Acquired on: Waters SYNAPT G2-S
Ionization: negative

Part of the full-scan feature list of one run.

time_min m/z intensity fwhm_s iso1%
7.79 419.242 5.8e2 7 -
7.79 345.169 4.5e2 21 -
7.80 830.588 1.3e3 6 -
7.80 261.114 8.7e2 5 -
7.80 587.279 5.6e2 5 -
7.80 249.151 5.4e2 13 -
7.80 180.973 5.3e2 6 -
7.80 475.232 4.8e2 18 -
7.80 539.321 4.5e2 13 -
7.82 553.277 4.0e3 7 -
7.82 423.275 1.7e3 4 -
7.82 447.238 1.2e3 5 -
7.82 509.255 5.2e2 16 -
7.82 399.235 4.4e2 8 -
7.82 371.244 4.2e2 5 -
7.84 901.575 2.7e3 3 -
7.84 971.506 2.6e3 5 -
7.84 517.315 2.0e3 4 40
7.84 551.265 1.9e3 5 42
7.84 899.562 1.6e3 5 -
7.84 915.556 6.7e2 4 -
7.86 811.534 3.8e3 5 52
7.86 930.544 3.7e3 5 59
7.86 331.248 3.4e3 8 21
7.86 293.179 2.8e3 6 -
7.86 519.293 2.0e3 6 -
7.86 490.241 1.9e3 7 -
7.86 783.499 1.8e3 3 -
7.86 315.196 1.8e3 7 -
7.86 781.484 1.7e3 3 -
7.86 564.258 1.6e3 10 -
7.86 408.113 1.5e3 4 -
7.86 928.529 1.2e3 7 -
7.86 389.270 1.2e3 8 -
7.86 393.227 1.1e3 15 -
7.86 517.278 1.1e3 7 -
7.86 541.282 1.1e3 8 -
7.86 354.235 1.1e3 3 -
7.86 548.263 9.8e2 3 -
7.86 305.179 8.6e2 5 -
7.86 893.490 8.4e2 4 -
7.86 542.287 6.7e2 14 -
7.87 403.248 3.1e3 6 -
7.87 513.287 2.1e3 8 -
7.87 267.114 1.3e3 7 -
7.87 299.142 8.6e2 6 -
7.87 888.566 4.9e2 9 -
7.87 565.334 4.7e2 24 -
7.90 487.342 3.3e3 5 34
7.92 607.285 3.9e3 3 39
7.92 327.217 3.4e3 5 -
7.92 112.986 2.5e3 24 -
7.92 321.170 1.6e3 5 -
7.92 556.291 1.2e3 11 -
7.92 511.272 1.0e3 7 -
7.92 635.282 9.6e2 4 -
7.92 554.318 8.0e2 4 -
7.92 331.191 7.2e2 6 -
7.92 681.283 6.7e2 4 -
7.92 449.252 5.3e2 13 -
7.92 235.136 4.6e2 12 -
7.94 613.298 3.8e3 7 35
7.94 174.956 2.3e3 26 -
7.94 482.294 2.3e3 4 -
7.94 349.200 2.1e3 7 -
7.94 547.327 1.4e3 5 -
7.94 457.295 1.2e3 9 -
7.94 316.947 9.6e2 15 -
7.94 180.973 8.7e2 15 -
7.94 225.113 7.4e2 5 -
7.94 265.145 7.4e2 10 -
7.94 489.235 7.2e2 17 -
7.94 165.979 5.7e2 27 -
7.94 612.286 5.7e2 9 -
7.94 146.961 4.4e2 15 -
7.95 395.206 2.0e3 4 -
7.95 351.181 2.0e3 5 -
7.95 248.960 1.5e3 16 -
7.95 636.252 1.1e3 24 -
7.95 242.943 8.7e2 15 -
7.95 704.238 8.6e2 20 -
7.95 310.932 6.3e2 10 -
7.95 384.933 5.9e2 13 -
7.95 153.092 4.9e2 14 -
7.97 538.317 9.5e2 5 -
7.97 533.310 9.0e2 13 -
7.99 901.502 2.8e3 3 60
7.99 677.212 2.7e3 5 35
7.99 555.292 2.4e3 5 -
7.99 589.302 2.4e3 10 50
7.99 400.216 2.1e3 4 -
7.99 611.283 1.1e3 10 -
7.99 419.204 6.9e2 5 -
7.99 247.135 5.1e2 10 -
7.99 929.532 4.9e2 5 -
8.00 811.534 2.7e3 4 55
8.00 463.222 2.0e3 7 40
8.00 535.222 1.7e3 5 -
8.00 387.253 1.3e3 9 24
8.00 969.491 1.2e3 4 -
8.00 381.264 1.0e3 7 -
8.00 603.208 1.0e3 6 -
8.00 745.202 8.5e2 4 -
8.00 790.535 7.7e2 14 -
8.00 379.120 7.6e2 9 -
8.00 397.257 7.6e2 7 -
8.00 393.140 7.6e2 22 -
8.00 997.520 5.4e2 4 -
8.00 832.591 5.2e2 8 -
8.02 469.294 1.4e3 5 -
8.02 361.166 1.1e3 7 -
8.02 249.152 6.7e2 10 -
8.02 319.194 6.4e2 24 -
8.02 589.332 5.6e2 20 -
8.02 253.144 5.4e2 13 -
8.02 567.253 4.8e2 22 -
8.02 227.128 4.6e2 7 -
8.04 421.259 3.5e3 4 -
8.04 611.241 3.2e3 6 -
8.04 465.238 1.9e3 6 -
8.04 213.150 1.1e3 5 -
8.04 593.268 7.2e2 33 -
8.04 355.247 5.7e2 8 -
8.04 537.279 4.7e2 5 -
8.04 566.348 4.4e2 10 -
8.06 353.232 3.1e3 6 -
8.06 816.569 1.4e3 7 -
8.06 677.288 1.4e3 9 -
8.06 679.229 1.3e3 5 -
8.06 540.333 1.2e3 6 -
8.06 610.303 8.5e2 9 -
8.06 435.201 7.6e2 7 -
8.08 463.305 3.7e3 5 -
8.08 193.087 2.8e3 5 -
8.08 461.254 2.5e3 5 -
8.08 583.289 1.6e3 8 -
8.08 337.118 1.6e3 12 23
8.08 531.290 8.7e2 7 -
8.08 303.624 7.2e2 17 -
8.08 594.273 7.1e2 6 -
8.08 660.253 4.7e2 20 -
8.08 772.225 4.6e2 14 -
8.10 487.341 1.7e3 10 -
8.10 333.207 1.1e3 6 -
8.10 637.293 7.9e2 14 -
8.10 287.611 4.8e2 12 -
8.10 503.286 4.8e2 12 -
8.10 637.256 4.7e2 13 -
8.10 729.352 4.5e2 12 -
8.12 609.300 3.0e3 5 -
8.12 297.106 1.9e3 8 33
8.12 449.291 1.1e3 3 -
8.12 856.508 1.0e3 32 -
8.12 543.319 9.3e2 8 -
8.12 519.331 6.8e2 4 -
8.12 603.283 6.4e2 8 -
8.14 953.534 2.1e3 22 -
8.14 163.034 1.1e3 13 -
8.14 447.311 9.7e2 3 -
8.14 393.138 9.6e2 78 -
8.14 295.136 6.0e2 14 -
8.14 483.275 5.3e2 8 -
8.14 771.570 4.7e2 19 -
8.14 613.335 4.4e2 6 -
8.14 614.266 4.2e2 12 -
8.15 265.143 4.3e3 4 -
8.15 319.154 3.0e3 4 -
8.15 527.261 1.9e3 4 -
8.15 312.131 1.1e3 56 -
8.15 377.232 1.1e3 17 -
8.15 263.130 1.1e3 33 -
8.15 819.534 8.5e2 10 -
8.15 307.193 8.3e2 12 -
8.15 509.256 8.1e2 5 -
8.15 351.073 7.9e2 8 -
8.15 832.659 5.9e2 18 -
8.15 475.304 4.8e2 6 -
8.15 279.122 4.2e2 9 -
8.17 901.502 4.1e3 6 -
8.17 463.223 4.0e3 4 -
8.17 403.248 3.8e3 4 26
8.17 545.181 2.8e3 4 -
8.17 677.213 2.3e3 4 -
8.17 535.222 2.1e3 5 -
8.17 465.221 1.7e3 4 -
8.17 501.252 1.5e3 4 -
8.17 928.530 1.5e3 12 -
8.17 489.225 1.2e3 3 -
8.17 901.576 1.1e3 6 -
8.17 746.509 7.8e2 16 -
8.17 531.208 7.5e2 4 -
8.17 904.521 7.1e2 14 -
8.17 832.508 5.1e2 8 -
8.17 748.569 5.0e2 16 -
8.19 251.132 4.1e3 6 -
8.19 463.298 3.3e3 3 -
8.19 586.306 2.1e3 5 -
8.19 317.137 6.3e2 7 -
8.19 824.545 5.6e2 7 -
8.19 612.327 5.2e2 16 -
